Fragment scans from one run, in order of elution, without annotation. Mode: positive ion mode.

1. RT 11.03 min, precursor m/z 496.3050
116.9172;0.25
117.0936;0.48
175.1338;0.24
177.1148;0.24
232.1612;0.31
321.2035;1.00
364.6961;0.44
376.3293;0.48
400.2458;0.26
405.2513;0.35
410.2239;0.31
414.9828;0.29
423.0706;0.40
434.2557;0.31
441.1384;0.52
455.2463;0.25
456.3093;0.30
457.2163;0.50

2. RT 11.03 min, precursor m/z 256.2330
71.0810;0.36
85.1055;0.53
97.0632;0.34
102.0925;0.92
116.1060;1.00
130.1278;0.49
140.0713;0.47
144.1364;0.53
144.1787;0.38
159.1181;0.38
163.1128;0.47
180.0979;0.92
208.1196;0.34
214.0687;0.34
241.1356;0.38

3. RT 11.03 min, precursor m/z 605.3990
210.0962;0.60
239.1442;0.52
255.2157;0.50
286.3407;0.55
327.0816;0.57
352.6951;0.55
379.0138;0.50
436.8326;0.52
453.8519;0.67
513.1436;0.57
514.7804;0.69
517.3500;0.62
549.2680;0.83
561.8599;0.90
565.3478;0.57
572.7258;1.00
574.8065;0.74
589.3221;0.57

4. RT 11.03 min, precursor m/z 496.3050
114.0953;0.74
171.1205;0.43
201.0480;0.43
212.0404;0.51
243.0569;0.45
269.2370;0.55
283.1758;1.00
285.2570;0.49
305.0127;0.45
339.0075;0.51
365.2027;0.72
399.1609;0.60
415.8131;0.49
423.2614;0.79
424.2703;0.47
450.2948;0.89
456.2339;0.57
479.3067;0.47

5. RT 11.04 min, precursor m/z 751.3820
177.1187;0.64
211.0995;0.73
253.0390;0.70
263.1946;0.64
265.0685;1.00
345.1143;0.55
369.1212;0.55
420.2249;0.82
435.1723;0.67
524.8337;0.79
540.4538;0.70
607.1738;0.73
626.2020;0.61
647.4474;0.58
669.3018;0.55
693.4152;0.55
694.2407;0.73
734.4025;0.64

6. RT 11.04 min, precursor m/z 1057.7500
111.0832;0.02
526.8936;0.02
546.3335;0.02
658.1043;0.02
658.6135;0.02
720.7187;0.06
733.1017;0.02
768.0079;0.02
879.2053;0.02
915.3109;0.05
930.1448;0.03
967.0771;0.02
975.9910;0.03
1013.2014;0.02
1017.0186;0.02
1020.2716;0.04
1057.7343;1.00

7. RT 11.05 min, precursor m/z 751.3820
275.0901;0.01
431.2184;0.01
477.9380;0.01
481.2610;0.01
574.1946;0.01
578.2279;0.02
633.2719;0.01
663.4055;0.01
669.9396;0.01
670.9659;0.01
671.9223;0.01
673.4559;0.01
705.3700;0.01
707.4905;0.01
711.3478;0.01
732.4128;0.02
739.4208;0.01
751.3918;1.00

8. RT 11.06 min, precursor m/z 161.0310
77.0399;0.38
77.0437;0.13
79.0560;0.09
89.0369;0.24
89.0437;0.10
90.0461;0.38
90.0541;0.11
91.0485;0.08
92.0316;0.06
101.0354;0.07
103.0533;0.12
103.0585;0.24
104.0686;0.06
105.0736;0.10
118.0401;1.00
133.0535;0.08
133.0640;0.25
133.0738;0.06

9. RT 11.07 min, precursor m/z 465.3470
89.0566;0.40
115.0761;0.18
127.1535;0.33
153.0497;0.28
167.1463;0.35
199.1797;0.51
245.2197;0.56
271.8967;0.19
292.7489;0.21
324.1519;0.23
341.1865;0.19
380.1972;0.23
383.1451;0.25
384.1856;0.30
385.1757;1.00
409.2575;0.23
419.2201;0.24
425.2702;0.28

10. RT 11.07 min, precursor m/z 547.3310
80.9503;0.36
90.0934;0.33
112.1120;0.20
127.0836;1.00
217.1963;0.21
255.0931;0.20
275.1746;0.38
299.1949;0.19
312.2967;0.45
345.1613;0.23
356.9288;0.28
379.0893;0.35
424.1367;0.20
445.2117;0.24
466.2054;0.20
489.2123;0.20
499.5136;0.40
506.2188;0.32

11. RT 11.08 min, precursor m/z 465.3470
177.1118;0.20
197.0541;0.27
205.0778;0.17
209.1133;0.28
224.9452;0.17
239.1480;0.33
259.0811;0.20
298.2415;0.21
335.9781;0.23
362.2167;0.25
381.1479;0.17
383.2706;0.22
385.0319;0.18
385.1746;1.00
407.7987;0.29
422.2271;0.88
424.2453;0.17
424.2663;0.24

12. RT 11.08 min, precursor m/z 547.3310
80.9493;0.05
107.9637;0.05
113.0038;0.05
177.1232;0.04
194.1112;0.04
204.0936;0.07
278.1975;0.12
305.2420;0.05
345.2448;0.06
425.8244;0.06
470.8116;0.17
477.0967;0.06
480.3714;0.07
499.2632;0.08
506.2678;0.05
519.2047;0.16
519.3276;0.07
547.3325;1.00

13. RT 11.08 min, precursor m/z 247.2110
77.0351;0.04
77.0392;0.06
79.0535;0.09
91.0525;0.12
91.0581;0.07
93.0715;0.23
95.0834;0.09
107.0896;0.12
118.9249;0.04
120.0869;0.04
121.1056;0.30
124.0886;1.00
135.1160;0.07
148.0875;0.06
165.1168;0.05
191.0024;0.18
201.0312;0.04
207.0342;0.11

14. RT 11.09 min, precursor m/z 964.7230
101.0971;0.04
115.0728;0.04
117.0868;0.09
175.1334;0.32
191.1257;0.04
233.1781;0.17
291.2176;0.17
349.0441;0.05
350.2610;0.13
447.3399;0.06
523.3759;0.09
542.3901;0.05
587.4908;0.04
674.2424;0.04
947.6722;0.07
947.7086;0.06
948.6776;0.07
964.7171;1.00

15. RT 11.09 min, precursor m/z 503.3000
112.1144;0.20
159.1176;0.15
186.0842;0.11
221.1527;0.15
277.1390;0.13
283.2789;0.12
305.0662;0.11
319.1021;0.18
365.6990;0.16
381.1429;0.25
382.7885;0.11
385.1805;0.16
416.1811;0.14
445.3273;0.14
462.2843;0.13
463.3192;0.27
467.8009;0.12
503.3069;1.00

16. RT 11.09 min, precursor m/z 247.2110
81.0708;0.13
91.0564;0.13
93.0710;0.27
93.0782;0.08
95.0858;0.20
97.1039;0.13
105.0728;0.15
107.0859;0.18
120.0636;0.11
121.1066;0.16
123.1256;0.09
124.0889;1.00
125.0936;0.10
135.1183;0.17
149.1353;0.09
185.0703;0.10
191.0118;0.18
207.0374;0.17

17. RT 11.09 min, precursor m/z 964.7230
117.0895;0.08
117.0971;0.07
118.0979;0.03
175.0375;0.02
175.1344;0.13
233.1794;0.16
291.2100;0.04
291.2219;0.06
349.2437;0.07
407.3101;0.04
465.3436;0.04
523.4047;0.03
541.4001;0.06
622.7675;0.04
639.4673;0.08
925.0113;0.03
948.7200;0.13
964.7155;1.00

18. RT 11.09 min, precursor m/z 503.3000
59.0504;0.88
90.9830;0.82
156.0979;0.79
175.1256;0.56
175.1350;0.82
227.1158;0.79
261.0693;0.97
262.1206;0.97
263.2812;0.76
301.2510;0.62
335.9023;0.71
338.0213;0.82
340.9754;0.65
393.0974;0.88
446.7811;0.65
463.2290;0.79
463.3033;0.59
467.3272;1.00

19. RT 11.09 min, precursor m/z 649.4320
126.0925;0.79
156.1085;1.00
264.9908;0.79
274.1267;0.64
338.9115;0.71
358.9047;0.71
377.1627;0.64
519.8470;0.71
523.1215;0.68
550.8704;1.00
555.8725;0.79
566.3067;0.86
568.9608;0.96
591.2066;0.89
600.8665;0.86
632.3896;0.89
632.4190;0.64
641.8821;0.75

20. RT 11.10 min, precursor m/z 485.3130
59.0507;0.18
117.0886;0.39
157.1043;0.22
175.1365;0.56
181.1174;0.25
223.1308;0.33
255.1690;0.29
303.2552;0.22
313.1748;0.17
313.1964;0.30
332.2177;0.22
363.1787;0.37
389.2532;0.25
418.1337;0.18
429.2737;0.24
448.3203;0.24
452.3031;0.41
485.3158;1.00

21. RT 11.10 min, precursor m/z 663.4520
133.0890;0.62
212.8362;0.50
225.0382;0.57
265.2065;0.62
275.1246;0.50
277.1058;0.74
305.1520;0.50
317.2184;0.59
319.3596;0.45
374.3058;0.64
467.3065;0.52
492.1562;0.45
528.1248;0.64
532.4160;0.71
535.0592;0.71
604.3830;0.50
622.4598;0.48
627.8937;1.00

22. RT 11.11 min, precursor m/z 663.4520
112.1202;0.14
280.1525;0.10
296.2458;0.15
301.0916;0.14
305.2437;0.07
342.2456;0.08
368.3579;0.09
398.9419;0.07
425.7260;0.07
449.1779;0.09
459.8692;0.06
511.3073;0.07
535.7203;0.07
592.4310;0.12
613.7598;0.09
628.4778;0.10
645.4100;0.07
663.4503;1.00

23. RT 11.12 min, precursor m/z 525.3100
89.0621;0.47
111.1266;0.25
113.0444;0.16
123.9397;0.24
133.0834;1.00
259.2467;0.35
307.1652;0.21
324.9887;0.46
356.2095;0.18
363.0650;0.17
385.1836;0.32
430.8294;0.18
443.9532;0.21
449.1281;0.19
475.2857;0.43
493.3101;0.18
496.3237;0.90
496.8176;0.31

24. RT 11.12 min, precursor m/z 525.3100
126.0552;0.21
133.0864;0.86
142.9455;0.18
177.1131;0.53
213.1887;0.24
227.0603;0.18
292.2807;0.24
327.2017;0.17
333.1601;0.36
341.2263;0.28
384.8029;0.17
419.2843;0.21
485.2372;0.31
485.2819;0.23
493.8287;0.77
496.3210;1.00
496.3499;0.25
518.0766;0.23

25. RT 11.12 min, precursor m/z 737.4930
82.0638;0.01
282.1768;0.02
363.0324;0.03
431.0255;0.02
507.2673;0.01
516.3285;0.02
561.1859;0.02
565.1103;0.02
582.5596;0.02
594.1757;0.01
597.7082;0.03
629.1594;0.03
638.3828;0.02
683.4875;0.02
697.4012;0.03
706.4256;0.02
715.4429;0.02
737.5020;1.00

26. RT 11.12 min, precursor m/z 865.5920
95.0829;0.02
222.8877;0.01
426.9764;0.02
449.2284;0.01
453.1678;0.01
496.8320;0.01
527.9971;0.01
613.0343;0.01
635.9846;0.01
647.3588;0.01
688.9193;0.03
714.8644;0.02
741.0168;0.01
821.5463;0.01
850.3342;0.01
851.5798;0.01
865.5884;1.00

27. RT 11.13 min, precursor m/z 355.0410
73.0470;0.22
73.0528;0.07
147.1165;0.06
155.0086;0.06
165.8783;0.12
171.1189;0.08
173.0831;0.06
210.8750;0.06
220.1364;0.06
229.1352;0.06
229.1615;0.13
254.8735;0.20
267.0017;1.00
268.0023;0.20
278.2527;0.07
295.1908;0.08
303.2982;0.11
324.3365;0.11

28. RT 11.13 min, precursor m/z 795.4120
189.0907;0.02
319.2179;0.01
385.1836;0.01
407.2745;0.01
461.1910;0.01
522.6068;0.01
534.8336;0.02
553.3305;0.01
578.0817;0.02
628.3283;0.01
635.7869;0.01
675.8354;0.04
689.9982;0.01
768.4943;0.02
781.4468;0.01
790.5960;0.01
793.6329;0.01
795.4160;1.00

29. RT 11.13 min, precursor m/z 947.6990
117.0930;0.88
175.1331;1.00
176.1337;0.07
215.1664;0.08
231.1630;0.06
233.1675;0.22
233.1802;0.15
233.1925;0.06
234.1932;0.05
291.2137;0.07
304.2127;0.09
349.2605;0.18
349.2787;0.06
465.3467;0.06
479.2714;0.05
715.5106;0.05
716.5439;0.05
902.5375;0.06

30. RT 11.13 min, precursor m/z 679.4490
207.0643;0.01
221.0725;0.02
251.1431;0.01
289.0684;0.01
307.0885;0.01
343.1452;0.02
377.1962;0.02
382.8287;0.01
421.1998;0.01
435.4538;0.01
509.1561;0.01
535.5388;0.01
566.4983;0.01
593.2798;0.01
595.2186;0.01
634.9689;0.01
639.2056;0.01
679.4560;1.00

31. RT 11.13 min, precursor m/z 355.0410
73.0464;0.07
73.0518;0.09
95.0837;0.05
105.0054;0.07
121.1015;0.08
155.0889;0.05
185.0157;0.08
228.1328;0.06
250.9675;0.14
254.8691;0.24
254.8829;0.11
255.8502;0.05
256.8725;0.06
266.9896;0.33
266.9990;1.00
268.0020;0.22
291.0365;0.05
319.2541;0.11

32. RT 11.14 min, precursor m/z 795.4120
227.1209;0.01
316.6941;0.01
373.1643;0.02
379.2983;0.02
468.3167;0.02
472.9140;0.01
475.3579;0.03
483.1550;0.01
500.3740;0.01
502.7263;0.01
542.4496;0.01
562.0287;0.02
608.4672;0.02
627.0694;0.02
669.3738;0.01
681.8502;0.01
768.4853;0.01
795.4157;1.00

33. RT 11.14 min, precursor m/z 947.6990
59.0504;0.46
101.0973;0.18
117.0921;0.86
117.1003;0.44
157.1176;0.09
171.9387;0.08
175.1241;0.23
175.1327;1.00
176.1374;0.08
233.1722;0.69
233.1798;0.50
284.2439;0.08
291.2184;0.69
349.2515;0.10
349.2717;0.10
350.2581;0.10
412.0615;0.09
465.3499;0.13

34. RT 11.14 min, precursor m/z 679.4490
223.8785;0.33
225.1784;0.33
253.2009;0.46
337.1901;0.70
357.8020;0.38
367.3168;0.37
367.3826;0.38
486.1730;0.52
562.0943;1.00
577.0977;0.40
589.4689;0.46
597.1088;0.78
611.1937;0.38
616.1755;0.40
638.3305;0.62
639.8821;0.75
664.7762;0.41
671.2085;0.38

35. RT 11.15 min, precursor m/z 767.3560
112.0239;0.01
121.1013;0.01
324.7373;0.01
405.7829;0.01
436.0330;0.02
479.3024;0.01
521.3146;0.01
584.2149;0.01
610.8587;0.01
612.2798;0.02
638.3913;0.01
652.2107;0.03
671.4789;0.02
679.7814;0.02
684.9609;0.01
685.7120;0.02
688.5385;0.05
767.3645;1.00

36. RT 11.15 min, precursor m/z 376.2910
107.0932;0.24
147.1161;0.29
175.1191;0.38
179.0742;0.40
208.9557;0.23
215.0847;0.23
248.1486;0.23
267.9987;0.42
268.9978;0.90
269.9924;1.00
270.0065;0.52
296.0568;0.32
304.1060;0.33
335.2411;0.24
336.0231;0.31
336.2448;0.37
342.1711;0.30
358.0727;0.80

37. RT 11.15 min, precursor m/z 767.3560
205.1409;0.02
367.7024;0.02
444.1610;0.01
498.8078;0.02
513.2787;0.01
535.2614;0.02
570.9708;0.02
606.0508;0.01
633.0461;0.01
657.9723;0.02
680.0162;0.03
709.4733;0.01
721.3641;0.02
731.8765;0.02
767.3633;1.00

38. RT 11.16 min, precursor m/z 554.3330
119.0897;0.60
125.1396;0.56
133.0836;0.46
177.1118;0.34
192.1786;0.43
199.8509;0.41
212.1039;0.34
256.1600;0.32
256.9046;0.43
260.1674;0.32
372.1649;0.34
410.2455;0.36
426.2352;0.43
493.3510;0.46
505.3300;0.34
508.3189;0.60
513.8456;0.36
554.3260;1.00

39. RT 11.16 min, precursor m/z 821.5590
89.0619;0.01
188.1084;0.01
403.1979;0.01
404.2257;0.01
416.3555;0.01
430.6720;0.01
485.7006;0.01
540.0210;0.01
563.7969;0.01
632.7994;0.01
644.2169;0.01
679.4283;0.01
698.8945;0.01
732.3955;0.02
753.3767;0.01
762.4003;0.01
777.8137;0.01
821.5607;1.00

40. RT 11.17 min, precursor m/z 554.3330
165.0809;0.67
172.8986;0.61
177.1167;0.45
205.9666;0.47
364.9398;0.45
377.2834;0.86
386.9063;1.00
412.2411;0.41
451.0710;0.76
487.3546;0.41
496.3326;0.67
501.9023;0.49
518.3278;0.47
518.8467;0.37
525.3420;0.47
525.8420;0.37

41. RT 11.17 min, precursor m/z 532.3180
69.0452;0.17
103.0847;0.08
130.1558;0.11
230.1160;0.12
242.0642;0.09
283.1796;0.09
319.9590;0.10
331.1669;0.11
368.9483;0.09
383.2064;0.08
386.2523;0.14
491.3183;0.10
496.3216;0.50
496.8300;1.00
496.8518;0.15
503.3082;0.09
503.3294;0.22
514.2866;0.08

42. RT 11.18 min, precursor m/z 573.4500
173.0928;0.24
187.0260;0.24
222.0806;0.30
273.1779;0.27
292.2146;0.94
303.1646;0.27
332.2203;0.37
347.1628;0.30
353.9314;1.00
401.1586;0.37
411.1087;0.25
421.2649;0.30
448.1661;0.28
448.3051;0.25
474.9203;0.41
510.2961;0.28
557.2294;0.27
557.8375;0.35

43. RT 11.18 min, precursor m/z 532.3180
112.1220;0.32
191.0222;0.15
203.0903;0.19
243.9396;0.14
280.0229;0.11
281.8068;0.14
317.1958;0.11
370.1697;0.16
373.2225;0.21
378.8015;0.13
399.1519;0.12
409.6913;0.11
445.7706;0.15
496.3199;1.00
496.3408;0.39
497.3295;0.15
497.3595;0.28
528.6550;0.12

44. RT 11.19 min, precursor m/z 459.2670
150.1345;0.65
165.0950;0.78
181.0923;0.81
186.9596;0.59
191.0402;0.57
205.1963;0.59
207.0674;0.95
229.0468;0.70
237.1687;0.65
291.0440;0.54
299.1857;0.68
315.0161;0.65
374.0179;0.70
380.1392;0.57
404.9434;0.68
419.2272;0.73
424.2811;1.00
450.6688;0.68

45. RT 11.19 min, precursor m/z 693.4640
138.0928;0.07
298.1553;0.07
299.2361;0.06
323.8126;0.07
359.1742;0.08
378.1938;0.06
381.0625;0.07
388.8274;0.06
398.3879;0.06
466.9823;0.07
480.7558;0.10
487.2539;0.07
512.4199;0.06
608.2945;0.09
629.3169;0.30
652.3629;0.11
677.9106;0.11
693.4583;1.00

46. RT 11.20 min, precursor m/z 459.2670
59.0488;0.45
101.0622;0.66
135.0936;0.91
170.1132;0.50
199.0114;0.43
199.1016;0.57
259.0638;0.75
287.1602;0.64
291.0413;0.45
313.0546;0.43
313.0913;0.55
314.2145;1.00
332.0417;0.68
377.3380;0.70
403.2453;0.93
419.2672;0.55
423.2709;0.45
442.1920;0.64

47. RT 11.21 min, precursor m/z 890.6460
101.0613;1.00
117.0551;0.06
145.0756;0.06
175.1351;0.07
217.1392;0.09
217.1521;0.31
275.1834;0.10
284.8491;0.11
349.2704;0.08
501.2819;0.11
555.3159;0.07
566.4146;0.06
598.0985;0.06
612.3011;0.07
759.6657;0.07
806.9369;0.07
810.3385;0.08
890.6380;0.68

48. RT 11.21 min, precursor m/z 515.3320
109.1039;1.00
191.0232;0.32
231.0869;0.32
251.2186;0.38
277.2289;0.47
295.1598;0.29
347.1685;0.32
382.0898;0.35
387.1808;0.50
413.2439;0.39
457.3391;0.36
461.0751;0.32
469.1234;0.27
469.2371;0.32
475.2422;0.35

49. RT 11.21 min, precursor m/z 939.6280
639.2101;0.03
697.7256;0.04
739.8888;0.02
758.9058;0.03
831.4359;0.02
883.3994;0.03
904.3339;0.03
932.0510;0.02
939.6265;1.00

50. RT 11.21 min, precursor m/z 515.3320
89.0671;0.85
111.1145;0.54
117.1016;0.85
149.0329;0.62
225.0937;0.56
278.1703;0.51
308.0865;0.56
343.1780;0.92
351.2748;0.69
365.2308;0.69
369.2294;0.51
389.1915;0.97
434.1817;0.51
439.3327;1.00
452.2377;0.46
475.1793;0.56
475.3197;0.54
499.3817;0.69

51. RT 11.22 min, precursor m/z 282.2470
67.0589;0.43
79.0567;0.29
81.0696;0.54
83.0849;0.20
91.0545;0.32
93.0661;0.21
93.0732;1.00
95.0873;0.18
97.0991;0.38
97.1059;0.44
107.0872;0.59
109.1067;0.45
110.1064;0.20
111.1228;0.22
121.1019;0.47
135.1198;0.61
149.1358;0.21
247.2411;0.18

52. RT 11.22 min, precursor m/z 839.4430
121.1080;0.02
276.1155;0.03
462.9406;0.02
495.8218;0.02
502.4687;0.02
524.8104;0.02
534.4357;0.04
572.6605;0.02
616.2579;0.02
634.7179;0.03
670.7949;0.02
704.0368;0.03
741.7078;0.02
784.4413;0.02
821.4877;0.02
822.9307;0.04
839.4355;1.00

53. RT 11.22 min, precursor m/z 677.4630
88.0786;0.21
177.1114;0.22
193.0745;0.25
205.1423;0.20
253.1112;0.54
264.0831;0.41
323.2122;0.23
393.1629;0.20
400.1881;0.20
517.1387;0.60
548.2689;0.21
564.4363;1.00
565.1621;0.22
573.3394;0.21
587.3428;0.25
597.5541;0.23
672.2876;0.38
675.0176;0.26

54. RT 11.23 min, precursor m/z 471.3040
70.0679;0.77
110.9804;0.81
149.0916;0.68
188.1441;0.68
207.2076;0.65
208.1076;0.84
228.2259;0.71
315.1904;0.68
345.1099;0.81
348.3305;0.94
348.9439;0.87
369.0164;0.68
371.0367;0.84
431.2601;1.00
431.2883;0.77
431.3660;0.68
432.2484;0.90
437.2389;0.68

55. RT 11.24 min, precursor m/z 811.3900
204.1511;0.03
209.0125;0.03
355.8356;0.07
393.2577;0.03
516.5244;0.04
528.6405;0.05
537.3333;0.03
565.2137;0.04
576.4129;0.03
591.7023;0.05
652.4023;0.03
732.5392;0.05
753.4750;0.12
770.2355;0.03
779.3116;0.03
811.3818;1.00

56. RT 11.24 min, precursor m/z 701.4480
140.1198;0.05
154.1705;0.04
200.1397;0.08
288.0970;0.04
312.1925;0.08
347.0916;0.05
349.9406;0.05
353.2121;0.04
371.9787;0.08
387.1410;0.05
393.2502;0.04
397.2445;0.05
403.1611;0.05
512.3567;0.05
524.2834;0.05
587.8010;0.04
684.4882;0.04
701.4529;1.00

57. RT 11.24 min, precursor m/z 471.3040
142.9383;0.39
177.0985;0.60
217.8754;0.39
245.1122;0.36
267.1219;0.94
271.1247;1.00
309.2104;0.37
400.2168;0.37
403.1929;0.36
413.3216;0.75
416.1749;0.57
430.1947;0.37
430.3025;0.42
431.2484;0.66
431.2958;0.43
459.2605;0.45
462.4315;0.36
466.4574;0.36

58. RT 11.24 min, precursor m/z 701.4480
183.0930;0.07
221.1436;0.04
243.1227;0.04
283.2723;0.05
309.1957;0.05
310.8588;0.04
341.1802;0.04
432.2996;0.13
434.0804;0.04
439.2144;0.06
492.0915;0.05
501.7479;0.04
525.8511;0.04
559.0554;0.04
571.1685;0.04
620.9208;0.05
674.8693;0.13
701.4517;1.00

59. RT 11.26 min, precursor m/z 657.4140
167.0912;0.35
237.1191;0.40
253.1630;0.53
295.1606;0.46
296.2128;0.47
311.1627;0.35
326.1158;0.65
363.1106;0.33
370.2647;0.40
488.1879;0.33
489.2027;0.37
532.3318;1.00
537.4828;0.39
540.8021;0.33
606.3522;0.49
613.2037;0.60
617.2576;0.35
641.4318;0.42

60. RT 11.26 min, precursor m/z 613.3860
89.0649;0.55
104.0435;0.32
126.1591;0.33
133.0924;1.00
172.9735;0.31
251.1367;0.29
252.9613;0.41
327.0872;0.35
385.1671;0.31
385.1841;0.51
413.2324;0.55
435.3669;0.28
453.1000;0.40
460.9037;0.28
497.3434;0.37
499.8063;0.31
523.2377;0.83
535.9529;0.32

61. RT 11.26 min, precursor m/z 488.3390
107.9721;0.48
194.0591;0.45
195.1395;0.46
198.0528;0.29
209.0813;0.29
210.1814;1.00
221.1169;0.41
227.2133;0.30
247.0174;0.30
264.8928;0.29
290.0680;0.42
315.1850;0.35
330.9175;0.30
337.9905;0.59
347.2502;0.35
365.1781;0.35
385.0720;0.32
403.2841;0.33

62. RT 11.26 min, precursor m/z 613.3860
133.0914;0.56
148.1175;0.56
175.0991;0.47
208.8985;0.49
209.0996;0.77
219.1010;0.47
222.0092;1.00
232.1143;0.49
260.2094;0.47
318.9830;0.44
329.1777;0.44
349.9970;0.56
371.2364;0.67
385.1875;0.84
385.1985;0.54
443.1324;0.60
449.0282;0.47
574.1982;0.88

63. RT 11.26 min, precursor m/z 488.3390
94.0645;0.57
118.8885;0.29
151.0289;0.27
163.0358;0.75
165.0463;0.25
208.1342;0.27
210.1835;1.00
214.0846;0.29
218.1441;0.29
239.8679;0.47
245.1036;0.42
249.9265;0.29
266.9638;0.32
269.1720;0.32
344.2570;0.27
347.4269;0.32
406.0896;0.70
471.3405;0.32

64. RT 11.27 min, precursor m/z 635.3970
89.0570;0.37
106.0415;0.43
133.9859;0.43
194.0494;0.39
272.0517;0.43
289.1283;0.45
374.0874;1.00
380.7590;0.47
416.9129;0.49
437.1614;0.39
457.1514;0.43
480.2462;0.41
487.2797;0.55
489.3499;0.63
507.8242;0.45
509.1988;0.41
589.1456;0.45
589.3218;0.41

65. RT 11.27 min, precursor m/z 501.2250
140.0771;0.42
144.0853;0.29
168.1404;0.32
195.1444;0.62
196.9473;0.29
275.2228;0.39
277.1646;0.30
295.1765;0.57
300.1615;1.00
320.2595;0.36
337.1133;0.29
379.1512;0.54
379.8068;0.38
455.1925;0.36
456.1290;0.36
460.2919;0.30
460.3520;0.29
461.2843;0.43

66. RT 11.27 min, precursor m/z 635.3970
131.1321;0.28
157.1173;0.23
168.0117;0.44
175.1066;0.23
218.9173;0.38
277.1932;0.47
391.2095;0.48
420.3175;1.00
427.2557;0.36
496.8135;0.24
525.8447;0.33
554.3264;0.29
554.9456;0.24
560.3527;0.28
590.8787;0.36
593.6592;0.48
621.3074;0.29
624.3290;0.26

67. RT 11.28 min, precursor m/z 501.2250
59.0539;0.89
111.0773;0.45
135.0789;0.45
209.0545;0.68
209.1083;1.00
263.2288;0.43
289.1356;0.59
295.1900;0.86
351.8373;0.48
379.1654;0.57
381.2900;0.45
381.3007;0.67
419.1389;0.75
428.7919;0.43
439.3481;0.45
447.9430;0.52
461.2744;0.45
483.4240;0.55

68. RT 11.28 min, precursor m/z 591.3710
59.0522;0.42
89.0648;0.42
203.0389;0.53
215.1310;0.60
233.1926;0.77
246.8953;0.48
257.8591;0.35
265.9835;0.30
386.2121;1.00
391.2081;0.47
401.0157;0.62
401.9607;0.35
410.8036;0.38
426.0534;0.50
431.2950;0.45
433.8284;0.35
540.8264;0.32
580.3547;0.33

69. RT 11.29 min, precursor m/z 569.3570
113.1140;0.24
133.0880;1.00
163.0768;0.24
177.1191;0.37
196.8659;0.24
214.1594;0.37
291.0728;0.25
336.2194;0.35
343.2157;0.22
367.2687;0.27
369.2022;0.26
371.2244;0.49
398.0216;0.28
417.0929;0.28
419.8988;0.39
483.2714;0.37
493.7519;0.29
527.7593;0.30

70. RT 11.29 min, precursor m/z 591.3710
87.0510;0.45
107.9703;0.43
211.2085;0.51
269.1347;0.42
271.1814;0.49
455.2337;0.42
510.7312;0.53
518.3290;0.58
542.5334;0.57
552.2209;0.49
559.1684;1.00
573.3572;0.45
575.3698;0.49

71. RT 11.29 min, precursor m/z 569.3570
89.0626;0.51
109.0947;0.34
117.0981;0.58
133.0823;0.34
133.0923;0.80
177.1206;0.41
261.1698;0.41
269.8715;0.36
303.2260;0.36
319.0488;0.39
324.0018;0.56
327.2156;0.44
349.2341;0.59
396.7553;0.44
401.1957;0.61
443.3112;0.47
491.3531;1.00
512.1922;0.42

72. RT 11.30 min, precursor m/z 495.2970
133.0887;0.27
133.1046;0.23
149.1201;0.39
234.1227;1.00
283.1711;0.23
297.1104;0.26
302.1417;0.28
313.0428;0.32
335.1327;0.30
354.2780;0.25
354.3010;0.24
373.2299;0.28
445.2738;0.88
445.7808;0.75
447.2849;0.42
459.8777;0.23
487.2037;0.28
490.4132;0.26

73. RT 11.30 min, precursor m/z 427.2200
125.1016;0.05
147.0069;0.06
153.0982;0.04
171.0015;0.06
171.0098;0.10
189.0183;0.51
201.0775;0.04
216.9790;0.05
223.1088;0.04
301.1431;1.00
302.1450;0.07
315.2103;0.05
329.6525;0.05
381.1913;0.04
386.0264;0.04
386.1794;0.06
387.3112;0.14
410.3082;0.03

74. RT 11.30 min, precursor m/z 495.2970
83.0877;0.30
85.1026;0.51
89.0621;0.23
98.0674;0.25
217.1073;0.24
228.2318;0.23
230.1082;0.27
253.9785;0.24
254.0004;0.30
257.2581;0.25
273.0623;0.24
330.2528;0.25
401.4083;0.29
413.1907;0.23
418.0604;0.29
445.2796;1.00
455.3160;0.25
485.9763;0.24

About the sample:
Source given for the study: cover crops
Preparation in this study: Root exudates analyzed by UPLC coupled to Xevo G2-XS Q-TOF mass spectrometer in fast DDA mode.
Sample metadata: material: root exudate
Data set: CoverCrop RootExudates LCMS/MS DDA
Repository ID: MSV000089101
